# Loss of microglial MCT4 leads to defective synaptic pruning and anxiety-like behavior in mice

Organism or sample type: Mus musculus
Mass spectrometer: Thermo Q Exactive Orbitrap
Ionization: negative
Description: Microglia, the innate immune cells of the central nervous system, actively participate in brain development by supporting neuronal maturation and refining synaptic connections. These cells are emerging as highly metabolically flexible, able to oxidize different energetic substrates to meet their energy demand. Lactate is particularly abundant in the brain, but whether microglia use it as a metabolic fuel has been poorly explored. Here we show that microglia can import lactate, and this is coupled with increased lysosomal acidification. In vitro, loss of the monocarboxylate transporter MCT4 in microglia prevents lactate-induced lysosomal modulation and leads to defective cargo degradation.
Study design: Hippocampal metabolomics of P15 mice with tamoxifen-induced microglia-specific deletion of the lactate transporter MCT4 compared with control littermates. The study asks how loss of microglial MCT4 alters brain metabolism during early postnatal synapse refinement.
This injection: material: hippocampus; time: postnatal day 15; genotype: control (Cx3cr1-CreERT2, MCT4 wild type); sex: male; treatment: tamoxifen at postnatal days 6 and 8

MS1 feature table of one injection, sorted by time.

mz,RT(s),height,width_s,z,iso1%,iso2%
269.175,111,1.0e4,4,-,-,-
309.905,111,7.3e3,2,-,-,-
290.935,111,6.8e3,2,-,-,-
287.044,111,3.9e4,2,-,-,-
182.988,111,9.5e3,4,-,-,-
112.050,111,7.9e3,4,-,-,-
313.114,111,5.0e4,9,-,-,-
239.060,111,4.6e4,7,-,-,-
309.153,111,4.3e4,2,-,-,-
209.102,111,3.9e4,12,-,-,-
436.283,111,3.6e4,6,-,-,-
212.045,111,3.5e4,2,-,-,-
119.034,111,3.4e4,18,-,-,-
150.008,111,3.1e4,2,-,-,-
299.026,111,3.1e4,2,-,-,-
100.932,111,2.9e4,2,-,-,-
144.922,111,2.7e4,15,-,-,-
213.043,111,2.7e4,2,-,-,-
155.070,111,1.7e4,12,-,-,-
244.137,111,1.4e4,2,-,-,-
92.927,111,1.4e4,6,-,-,-
134.864,111,1.4e4,7,-,-,-
284.104,111,1.3e4,7,-,-,-
221.962,111,1.3e4,7,-,-,-
288.947,111,1.0e4,5,-,-,-
363.042,111,7.9e3,3,-,-,-
229.929,111,7.8e3,4,-,-,-
359.101,111,6.9e3,3,-,-,-
620.292,112,6.9e4,1,-,-,-
141.091,112,1.5e4,12,-,-,-
211.929,112,5.9e3,6,-,-,-
224.027,112,4.5e4,2,-,-,-
321.174,112,3.1e4,1,-,-,-
544.267,112,2.5e4,2,-,-,-
243.035,112,2.0e4,2,-,-,-
242.038,112,2.0e4,2,-,-,-
275.168,112,1.2e4,2,-,-,-
144.044,113,1.1e5,2,-,-,-
323.168,113,2.9e4,2,-,-,-
329.233,113,1.6e4,2,-,-,-
257.175,113,1.4e4,3,-,-,-
680.341,113,9.9e3,2,-,-,-
339.667,113,9.4e3,2,-,-,-
305.032,113,7.7e3,5,-,-,-
279.163,113,9.6e4,2,-,-,-
151.039,113,4.3e4,2,-,-,-
183.010,113,3.7e4,4,-,-,-
283.191,113,3.2e4,7,-,-,-
379.156,113,2.2e4,1,-,-,-
570.284,113,2.0e4,2,-,-,-
261.025,113,1.0e4,11,-,-,-
163.839,113,9.8e3,4,-,-,-
165.836,113,8.6e3,4,-,-,-
153.913,113,6.0e3,3,-,-,-
597.304,114,1.0e5,1,-,-,-
410.237,114,1.0e5,1,1,24,-
138.018,114,6.5e4,3,-,-,-
199.133,114,3.6e4,2,-,-,-
343.212,114,1.5e4,2,-,-,-
268.192,114,1.4e4,4,-,-,-
241.144,114,7.5e3,2,-,-,-
347.046,114,6.2e3,2,-,-,-
273.134,114,5.5e3,6,-,-,-
103.955,114,5.0e3,7,-,-,-
522.283,114,3.1e4,2,1,32,-
337.184,114,2.4e4,2,-,-,-
291.160,114,1.8e4,2,-,-,-
360.066,114,1.7e4,8,-,-,-
393.171,114,1.6e4,2,-,-,-
147.945,114,1.5e4,11,-,-,-
707.675,114,1.4e4,2,3,114,-
207.115,114,7.6e3,6,-,-,-
297.119,115,9.7e4,10,-,-,-
221.154,115,4.6e4,1,-,-,-
137.939,115,3.1e4,7,-,-,-
624.315,115,2.5e4,3,1,39,-
572.299,115,2.0e4,2,-,-,-
105.959,115,1.9e4,15,-,-,-
462.299,115,1.8e4,4,-,-,-
269.212,115,1.3e4,2,-,-,-
564.330,115,1.3e4,6,-,-,-
311.654,115,1.0e4,2,-,-,-
273.075,115,1.0e4,7,-,-,-
221.138,115,9.1e3,10,-,-,-
211.133,115,8.4e3,4,-,-,-
207.095,115,8.0e3,5,-,-,-
578.346,115,8.0e3,2,-,-,-
556.304,115,7.5e3,5,-,-,-
225.113,115,7.3e3,4,-,-,-
359.171,115,6.7e3,9,-,-,-
241.108,115,6.0e3,9,-,-,-
838.561,115,5.8e3,10,-,-,-
116.923,115,5.3e3,3,-,-,-
150.001,115,1.0e5,2,-,-,-
295.086,115,8.9e4,10,1,12,-
135.944,115,8.4e4,6,-,-,-
708.347,115,6.8e4,4,3,109,-
357.122,115,6.2e4,9,1,18,-
125.899,115,5.6e4,9,-,-,-
329.288,115,4.5e4,10,1,17,-
